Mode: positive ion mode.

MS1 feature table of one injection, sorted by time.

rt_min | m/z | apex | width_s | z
16.18 | 542.569 | 2.5e1 | 10 | -
16.18 | 481.462 | 1.2e1 | 6 | -
16.19 | 536.521 | 4.4e1 | 8 | -
16.19 | 579.563 | 4.3e1 | 5 | -
16.19 | 688.666 | 3.3e1 | 7 | -
16.19 | 714.686 | 3.0e1 | 3 | -
16.19 | 587.537 | 2.6e1 | 4 | -
16.19 | 521.494 | 2.1e1 | 8 | -
16.19 | 527.547 | 1.9e1 | 4 | -
16.19 | 927.257 | 1.9e1 | 9 | 1
16.19 | 415.301 | 1.6e1 | 4 | -
16.19 | 245.881 | 1.2e1 | 6 | -
16.20 | 678.694 | 3.9e1 | 5 | -
16.20 | 692.699 | 2.5e1 | 5 | -
16.20 | 569.588 | 2.3e1 | 7 | -
16.20 | 541.567 | 1.9e1 | 5 | -
16.20 | 611.531 | 1.8e1 | 5 | -
16.21 | 143.963 | 4.2e1 | 10 | -
16.21 | 496.476 | 3.1e1 | 5 | -
16.21 | 551.544 | 3.0e1 | 4 | -
16.21 | 494.477 | 1.9e1 | 4 | -
16.22 | 661.650 | 4.8e1 | 5 | -
16.22 | 593.589 | 4.6e1 | 11 | -
16.22 | 676.682 | 3.0e1 | 4 | -
16.22 | 684.639 | 2.6e1 | 5 | -
16.22 | 313.244 | 2.5e1 | 7 | -
16.23 | 650.659 | 5.2e1 | 43 | -
16.23 | 550.533 | 4.9e1 | 4 | -
16.23 | 576.559 | 4.4e1 | 5 | -
16.23 | 534.501 | 3.7e1 | 9 | -
16.23 | 663.655 | 3.5e1 | 7 | -
16.23 | 643.599 | 3.2e1 | 9 | -
16.23 | 615.565 | 3.1e1 | 3 | -
16.23 | 553.550 | 2.7e1 | 5 | -
16.23 | 217.112 | 2.3e1 | 8 | -
16.23 | 112.090 | 2.0e1 | 13 | -
16.23 | 702.548 | 2.0e1 | 7 | -
16.23 | 273.175 | 1.7e1 | 8 | -
16.23 | 495.354 | 1.4e1 | 5 | -
16.23 | 453.790 | 1.0e1 | 4 | -
16.24 | 652.658 | 4.5e1 | 6 | -
16.24 | 574.540 | 3.7e1 | 4 | -
16.24 | 680.702 | 2.8e1 | 5 | -
16.24 | 613.543 | 2.5e1 | 6 | -
16.24 | 712.677 | 2.2e1 | 2 | -
16.24 | 509.503 | 1.4e1 | 5 | -
16.24 | 149.022 | 9.9e0 | 4 | -
16.24 | 635.623 | 3.4e1 | 5 | -
16.24 | 563.541 | 3.1e1 | 6 | -
16.24 | 557.484 | 2.2e1 | 5 | -
16.24 | 533.479 | 2.1e1 | 8 | -
16.24 | 145.959 | 2.0e1 | 4 | -
16.24 | 391.297 | 2.0e1 | 6 | -
16.24 | 487.381 | 1.8e1 | 8 | -
16.24 | 689.674 | 1.7e1 | 3 | -
16.24 | 415.304 | 1.6e1 | 4 | -
16.24 | 170.104 | 1.6e1 | 7 | -
16.24 | 393.300 | 1.3e1 | 5 | -
16.24 | 492.462 | 1.1e1 | 6 | -
16.25 | 508.484 | 2.9e1 | 4 | -
16.25 | 559.501 | 2.2e1 | 3 | -
16.25 | 140.996 | 2.2e1 | 3 | -
16.25 | 583.604 | 2.0e1 | 6 | -
16.26 | 588.551 | 4.6e1 | 8 | -
16.26 | 548.528 | 4.3e1 | 5 | -
16.26 | 633.157 | 2.4e1 | 4 | -
16.26 | 627.566 | 2.1e1 | 5 | -
16.26 | 640.676 | 1.8e1 | 4 | -
16.27 | 550.544 | 5.1e1 | 5 | -
16.27 | 579.577 | 4.6e1 | 5 | -
16.27 | 637.651 | 4.1e1 | 5 | -
16.27 | 512.521 | 3.4e1 | 9 | -
16.27 | 567.558 | 3.3e1 | 3 | -
16.27 | 728.619 | 1.1e1 | 6 | -
16.28 | 548.520 | 4.3e1 | 10 | -
16.28 | 526.531 | 3.0e1 | 4 | -
16.28 | 671.624 | 2.2e1 | 11 | -
16.28 | 745.721 | 1.6e1 | 3 | -
16.28 | 513.533 | 1.3e1 | 7 | -
16.29 | 595.603 | 3.5e1 | 12 | -
16.29 | 704.701 | 3.5e1 | 4 | -
16.29 | 600.554 | 3.5e1 | 9 | -
16.29 | 603.563 | 3.3e1 | 5 | -
16.29 | 645.609 | 3.0e1 | 7 | -
16.29 | 647.633 | 2.7e1 | 4 | -
16.29 | 514.535 | 1.6e1 | 9 | -
16.29 | 516.440 | 1.2e1 | 8 | -
16.29 | 550.537 | 5.1e1 | 45 | -
16.29 | 610.625 | 4.7e1 | 8 | -
16.29 | 562.530 | 4.2e1 | 4 | -
16.29 | 561.522 | 2.8e1 | 6 | -
16.29 | 573.503 | 2.6e1 | 6 | -
16.29 | 384.346 | 1.8e1 | 6 | -
16.29 | 136.028 | 1.5e1 | 14 | -
16.29 | 408.371 | 1.4e1 | 4 | -
16.29 | 400.333 | 8.7e0 | 5 | -
16.30 | 630.599 | 4.6e1 | 11 | -
16.30 | 540.548 | 4.2e1 | 16 | -
16.30 | 688.671 | 3.9e1 | 2 | -
16.30 | 676.679 | 3.9e1 | 5 | -
16.30 | 567.570 | 3.5e1 | 5 | -
16.30 | 537.526 | 3.2e1 | 11 | -
16.30 | 313.242 | 2.8e1 | 5 | -
16.30 | 699.633 | 2.4e1 | 5 | -
16.30 | 683.630 | 1.7e1 | 9 | -
16.30 | 715.199 | 1.4e1 | 4 | -
16.30 | 497.488 | 1.2e1 | 4 | -
16.30 | 459.330 | 1.2e1 | 5 | -
16.30 | 725.660 | 1.2e1 | 3 | -
16.31 | 534.509 | 3.3e1 | 3 | -
16.31 | 718.709 | 2.9e1 | 5 | -
16.31 | 607.318 | 2.9e1 | 4 | -
16.31 | 710.681 | 1.9e1 | 4 | -
16.31 | 519.472 | 1.4e1 | 5 | -
16.31 | 228.203 | 1.2e1 | 3 | -
16.32 | 554.573 | 4.1e1 | 5 | -
16.32 | 601.549 | 3.0e1 | 11 | -
16.32 | 560.525 | 2.7e1 | 5 | -
16.32 | 410.372 | 1.1e1 | 3 | -
16.32 | 728.732 | 1.0e1 | 5 | -
16.33 | 536.521 | 4.5e1 | 9 | -
16.33 | 674.660 | 4.3e1 | 11 | -
16.33 | 184.991 | 3.6e1 | 18 | -
16.33 | 574.540 | 3.6e1 | 6 | -
16.33 | 628.588 | 3.6e1 | 3 | -
16.33 | 557.469 | 2.1e1 | 5 | -
16.34 | 644.606 | 4.8e1 | 11 | -
16.34 | 600.541 | 3.5e1 | 8 | -
16.34 | 399.321 | 3.1e1 | 6 | -
16.34 | 535.507 | 2.6e1 | 19 | -
16.34 | 571.490 | 2.0e1 | 8 | -
16.34 | 545.476 | 2.0e1 | 7 | -
16.34 | 709.651 | 1.9e1 | 4 | -
16.34 | 145.958 | 1.5e1 | 4 | -
16.34 | 746.558 | 1.1e1 | 5 | -
16.35 | 644.616 | 4.9e1 | 5 | -
16.35 | 649.634 | 3.6e1 | 4 | -
16.35 | 243.895 | 2.1e1 | 3 | -
16.35 | 720.733 | 2.0e1 | 7 | -
16.35 | 541.574 | 1.6e1 | 4 | -
16.35 | 170.098 | 1.6e1 | 4 | -
16.35 | 619.592 | 4.5e1 | 7 | -
16.35 | 593.577 | 4.3e1 | 4 | -
16.35 | 607.592 | 4.2e1 | 5 | -
16.35 | 663.663 | 4.0e1 | 4 | -
16.35 | 357.263 | 3.3e1 | 6 | -
16.35 | 597.606 | 2.3e1 | 3 | -
16.35 | 506.468 | 2.0e1 | 5 | -
16.35 | 391.294 | 1.9e1 | 5 | -
16.35 | 528.552 | 1.8e1 | 10 | -
16.35 | 685.438 | 1.3e1 | 4 | -
16.36 | 565.547 | 3.7e1 | 5 | -
16.36 | 702.689 | 3.6e1 | 3 | -
16.36 | 704.710 | 3.0e1 | 10 | -
16.36 | 677.671 | 3.0e1 | 4 | -
16.36 | 102.130 | 2.6e1 | 4 | -
16.36 | 525.522 | 2.3e1 | 9 | -
16.36 | 484.390 | 2.1e1 | 8 | -
16.36 | 734.731 | 2.0e1 | 3 | -
16.36 | 471.344 | 9.5e0 | 4 | -
16.37 | 658.614 | 4.1e1 | 3 | -
16.37 | 631.601 | 3.8e1 | 20 | -
16.37 | 341.278 | 2.2e1 | 8 | -
16.37 | 728.682 | 2.1e1 | 4 | -
16.37 | 876.686 | 1.2e1 | 3 | -
16.37 | 467.435 | 1.1e1 | 5 | -
16.38 | 633.613 | 4.3e1 | 19 | -
16.38 | 628.595 | 3.3e1 | 4 | -
16.38 | 565.557 | 3.2e1 | 4 | -
16.38 | 680.689 | 3.0e1 | 5 | -
16.38 | 485.371 | 3.0e1 | 6 | -
16.38 | 549.520 | 2.8e1 | 13 | -
16.38 | 569.595 | 2.8e1 | 3 | -
16.38 | 673.637 | 2.7e1 | 4 | -
16.38 | 714.669 | 2.4e1 | 4 | -
16.38 | 599.522 | 2.3e1 | 6 | -
16.39 | 512.515 | 3.0e1 | 8 | -
16.39 | 487.360 | 2.5e1 | 4 | -
16.39 | 570.473 | 2.5e1 | 5 | -
16.39 | 556.461 | 2.2e1 | 4 | -
16.39 | 612.544 | 2.0e1 | 4 | -
16.39 | 722.668 | 1.9e1 | 5 | -
16.40 | 623.627 | 3.9e1 | 8 | -
16.40 | 660.635 | 3.8e1 | 7 | -
16.40 | 678.701 | 3.7e1 | 4 | -
16.40 | 645.600 | 3.7e1 | 4 | -
16.40 | 103.960 | 2.7e1 | 12 | -
16.40 | 710.659 | 2.3e1 | 5 | -
16.40 | 764.547 | 1.3e1 | 8 | -
16.40 | 616.579 | 4.5e1 | 13 | -
16.40 | 536.524 | 4.4e1 | 13 | -
16.40 | 182.196 | 3.7e1 | 26 | -
16.40 | 706.723 | 3.2e1 | 6 | -
16.40 | 385.296 | 2.8e1 | 6 | -
16.40 | 526.543 | 2.8e1 | 5 | -
16.40 | 655.597 | 2.6e1 | 9 | -
16.40 | 718.701 | 2.5e1 | 6 | -
16.40 | 542.572 | 2.4e1 | 11 | -
16.40 | 508.484 | 1.9e1 | 6 | -
16.40 | 530.472 | 1.7e1 | 4 | -
16.40 | 284.920 | 1.1e1 | 4 | -
16.41 | 593.586 | 4.9e1 | 5 | -
16.41 | 630.600 | 4.6e1 | 14 | -
16.41 | 577.549 | 3.7e1 | 12 | -
16.41 | 561.517 | 2.9e1 | 7 | -
16.41 | 651.654 | 2.8e1 | 3 | -
16.41 | 496.492 | 2.8e1 | 3 | -
16.41 | 570.597 | 2.6e1 | 5 | -
16.41 | 520.484 | 2.4e1 | 8 | -
16.41 | 523.499 | 2.3e1 | 5 | -
16.41 | 494.466 | 1.7e1 | 6 | -
16.41 | 498.413 | 1.0e1 | 7 | -
16.41 | 785.669 | 9.7e0 | 3 | -
16.42 | 666.663 | 5.2e1 | 3 | -
16.42 | 146.985 | 4.9e1 | 57 | -
16.42 | 526.534 | 4.2e1 | 5 | -
16.42 | 591.572 | 3.8e1 | 6 | -
16.42 | 649.642 | 3.8e1 | 5 | -
16.42 | 399.321 | 2.8e1 | 5 | -
16.42 | 613.552 | 1.9e1 | 6 | -
16.42 | 273.173 | 1.5e1 | 2 | -
16.42 | 789.635 | 1.4e1 | 5 | -
16.42 | 105.958 | 1.3e1 | 4 | -
16.43 | 562.537 | 5.1e1 | 41 | -
16.43 | 654.617 | 3.6e1 | 5 | -
16.43 | 243.889 | 2.4e1 | 5 | -
16.43 | 751.521 | 2.0e1 | 3 | -
16.43 | 699.654 | 1.9e1 | 7 | -
16.43 | 612.641 | 1.9e1 | 4 | -
16.44 | 406.331 | 4.0e1 | 6 | -
16.44 | 539.538 | 3.4e1 | 25 | -
16.44 | 589.549 | 3.4e1 | 10 | -
16.44 | 615.563 | 3.3e1 | 10 | -
16.44 | 700.662 | 3.2e1 | 7 | -
16.44 | 575.542 | 3.0e1 | 11 | -
16.44 | 708.659 | 2.7e1 | 3 | -
16.44 | 570.483 | 2.7e1 | 7 | -
16.44 | 532.484 | 2.6e1 | 7 | -
16.44 | 708.515 | 1.3e1 | 6 | -
16.45 | 688.672 | 3.6e1 | 3 | -
16.45 | 567.558 | 3.3e1 | 4 | -
16.45 | 601.543 | 3.2e1 | 4 | -
16.45 | 587.525 | 3.0e1 | 5 | -
16.45 | 415.306 | 2.6e1 | 6 | -
16.45 | 583.608 | 2.5e1 | 13 | -
16.45 | 555.567 | 2.1e1 | 4 | -
16.45 | 731.691 | 2.0e1 | 5 | -
16.45 | 443.343 | 2.0e1 | 6 | -
16.45 | 691.721 | 1.5e1 | 4 | -
16.45 | 112.090 | 1.5e1 | 3 | -
16.45 | 129.994 | 1.4e1 | 5 | -
16.46 | 602.576 | 4.4e1 | 4 | -
16.46 | 607.603 | 3.9e1 | 7 | -
16.46 | 588.554 | 3.9e1 | 6 | -
16.46 | 565.547 | 3.8e1 | 6 | -
16.46 | 574.533 | 3.3e1 | 4 | -
16.46 | 553.551 | 3.0e1 | 16 | -
16.46 | 671.625 | 2.7e1 | 5 | -
16.46 | 102.128 | 2.1e1 | 5 | -
16.46 | 793.571 | 1.9e1 | 3 | -
16.46 | 656.608 | 3.6e1 | 4 | -
16.46 | 748.738 | 2.8e1 | 3 | -
16.46 | 511.505 | 2.2e1 | 5 | -
16.46 | 147.938 | 1.4e1 | 11 | -
16.47 | 604.575 | 4.9e1 | 6 | -
16.47 | 674.659 | 3.7e1 | 7 | -
16.47 | 357.262 | 3.5e1 | 4 | -
16.47 | 586.542 | 3.3e1 | 4 | -
16.47 | 551.536 | 3.3e1 | 20 | -
16.47 | 663.468 | 2.4e1 | 8 | -
16.47 | 747.569 | 1.7e1 | 6 | -
16.47 | 145.964 | 1.3e1 | 5 | -
16.47 | 774.717 | 1.2e1 | 5 | -
16.47 | 149.030 | 9.1e0 | 5 | -
16.48 | 538.533 | 5.1e1 | 15 | -
16.48 | 546.503 | 2.6e1 | 9 | -
16.48 | 584.515 | 2.6e1 | 4 | -
16.48 | 599.515 | 1.9e1 | 4 | -
16.48 | 533.368 | 1.5e1 | 5 | -
16.48 | 927.242 | 1.1e1 | 3 | -
16.49 | 593.580 | 4.7e1 | 15 | -
16.49 | 646.629 | 4.6e1 | 6 | -
16.49 | 401.296 | 3.3e1 | 7 | -
16.49 | 522.504 | 3.3e1 | 27 | -
16.49 | 508.495 | 2.9e1 | 6 | -
16.49 | 629.574 | 2.6e1 | 4 | -
16.49 | 557.488 | 1.8e1 | 7 | -
16.49 | 141.986 | 1.8e1 | 3 | -
16.49 | 149.938 | 1.2e1 | 10 | -
16.50 | 582.600 | 4.8e1 | 6 | -
16.50 | 664.671 | 4.6e1 | 7 | -
16.50 | 686.663 | 3.1e1 | 6 | -
16.50 | 413.277 | 3.0e1 | 5 | -
16.50 | 611.633 | 2.8e1 | 7 | -
16.50 | 546.492 | 2.7e1 | 4 | -
16.50 | 217.110 | 2.6e1 | 4 | -
16.50 | 519.475 | 1.8e1 | 5 | -
16.50 | 635.439 | 1.3e1 | 8 | -
16.50 | 408.367 | 1.3e1 | 7 | -
16.50 | 102.075 | 1.0e1 | 4 | -
16.50 | 102.097 | 9.9e0 | 3 | -
16.51 | 576.549 | 4.5e1 | 5 | -
16.51 | 688.677 | 3.5e1 | 5 | -
16.51 | 694.697 | 3.1e1 | 5 | -
16.51 | 628.591 | 2.8e1 | 4 | -
16.51 | 556.584 | 2.2e1 | 11 | -
16.51 | 653.564 | 1.9e1 | 4 | -
16.51 | 509.482 | 1.7e1 | 6 | -
16.51 | 129.989 | 1.4e1 | 7 | -
16.51 | 452.410 | 1.4e1 | 5 | -
16.51 | 396.339 | 9.1e0 | 5 | -
16.51 | 778.717 | 8.1e0 | 4 | -
16.51 | 576.545 | 4.2e1 | 8 | -
16.51 | 638.653 | 3.8e1 | 3 | -
16.51 | 597.628 | 2.0e1 | 6 | -
16.51 | 571.498 | 1.6e1 | 4 | -
16.51 | 752.702 | 1.6e1 | 6 | -
16.51 | 243.893 | 1.6e1 | 4 | -
16.51 | 735.723 | 1.5e1 | 3 | -
16.51 | 182.969 | 1.4e1 | 8 | -
16.51 | 228.203 | 9.8e0 | 4 | -
16.52 | 631.588 | 4.2e1 | 4 | -
16.52 | 579.556 | 4.2e1 | 5 | -
16.52 | 663.644 | 3.5e1 | 15 | -
16.52 | 103.959 | 2.5e1 | 25 | -
16.52 | 701.578 | 2.1e1 | 4 | -
16.52 | 136.027 | 1.7e1 | 11 | -
16.52 | 324.335 | 1.6e1 | 4 | -
16.52 | 770.710 | 1.5e1 | 4 | -
16.53 | 182.195 | 4.8e1 | 9 | -
16.53 | 676.670 | 3.4e1 | 6 | -
16.53 | 704.696 | 2.6e1 | 3 | -
16.53 | 661.494 | 2.6e1 | 4 | -
16.53 | 599.525 | 2.5e1 | 3 | -
16.53 | 750.537 | 2.2e1 | 8 | -
16.53 | 105.956 | 1.3e1 | 4 | -
16.53 | 706.508 | 1.2e1 | 3 | -
16.54 | 614.556 | 3.8e1 | 5 | -
16.54 | 560.520 | 3.5e1 | 9 | 1
16.54 | 429.325 | 2.4e1 | 4 | -
16.54 | 558.496 | 2.0e1 | 5 | -
16.54 | 461.379 | 1.0e1 | 9 | -
16.55 | 650.649 | 5.0e1 | 10 | -
16.55 | 672.642 | 4.9e1 | 7 | -
16.55 | 660.652 | 4.4e1 | 6 | -
16.55 | 617.586 | 3.6e1 | 14 | -
16.55 | 705.654 | 2.1e1 | 5 | -
16.55 | 498.502 | 1.9e1 | 7 | -
16.56 | 624.644 | 5.3e1 | 11 | -
16.56 | 610.188 | 5.3e1 | 5 | 1
16.56 | 538.539 | 4.0e1 | 8 | -
16.56 | 659.627 | 3.4e1 | 5 | -
16.56 | 588.541 | 3.3e1 | 6 | -
16.56 | 702.681 | 3.2e1 | 6 | -
16.56 | 684.643 | 3.0e1 | 8 | -
16.56 | 698.655 | 3.0e1 | 4 | -
16.56 | 789.634 | 9.9e0 | 5 | -
16.57 | 628.566 | 4.2e1 | 4 | -
16.57 | 548.519 | 3.9e1 | 5 | -
16.57 | 601.535 | 3.1e1 | 11 | -
16.57 | 587.524 | 2.7e1 | 3 | -
16.57 | 521.482 | 1.8e1 | 9 | -
16.57 | 528.550 | 1.7e1 | 5 | -
16.57 | 764.543 | 1.5e1 | 5 | -
16.57 | 500.521 | 1.5e1 | 8 | -
16.57 | 590.578 | 5.1e1 | 4 | -
16.57 | 406.332 | 4.4e1 | 5 | -
16.57 | 575.531 | 3.6e1 | 4 | -
16.57 | 686.655 | 3.2e1 | 4 | -
16.57 | 661.644 | 2.7e1 | 7 | -
16.57 | 683.631 | 2.2e1 | 10 | -
16.57 | 495.462 | 2.0e1 | 3 | -
16.57 | 535.493 | 2.0e1 | 5 | -
16.58 | 646.625 | 5.1e1 | 11 | -
16.58 | 607.594 | 4.8e1 | 9 | -
16.58 | 561.506 | 2.3e1 | 3 | -
16.58 | 261.136 | 1.6e1 | 4 | -
16.58 | 331.209 | 1.5e1 | 5 | -
16.59 | 647.623 | 3.6e1 | 5 | -
16.59 | 603.568 | 3.2e1 | 10 | -
16.59 | 716.699 | 2.9e1 | 11 | -
16.59 | 705.532 | 2.4e1 | 5 | -
16.59 | 341.268 | 2.0e1 | 8 | -
16.59 | 105.958 | 1.6e1 | 17 | -
16.59 | 407.343 | 1.5e1 | 5 | -
16.59 | 731.569 | 1.4e1 | 3 | -
16.60 | 631.601 | 3.6e1 | 4 | -
16.60 | 685.614 | 2.3e1 | 6 | -
16.60 | 533.486 | 2.1e1 | 7 | -
16.61 | 577.551 | 3.7e1 | 22 | -
16.61 | 649.634 | 3.7e1 | 6 | -
16.61 | 688.671 | 3.5e1 | 6 | -
16.61 | 623.621 | 3.5e1 | 7 | -
16.61 | 567.566 | 3.1e1 | 8 | -
16.61 | 555.575 | 2.6e1 | 6 | -
16.61 | 627.557 | 2.0e1 | 6 | -
16.62 | 635.634 | 4.1e1 | 3 | -
16.62 | 357.264 | 4.1e1 | 5 | -
16.62 | 645.612 | 3.4e1 | 5 | -
16.62 | 615.557 | 3.3e1 | 5 | -
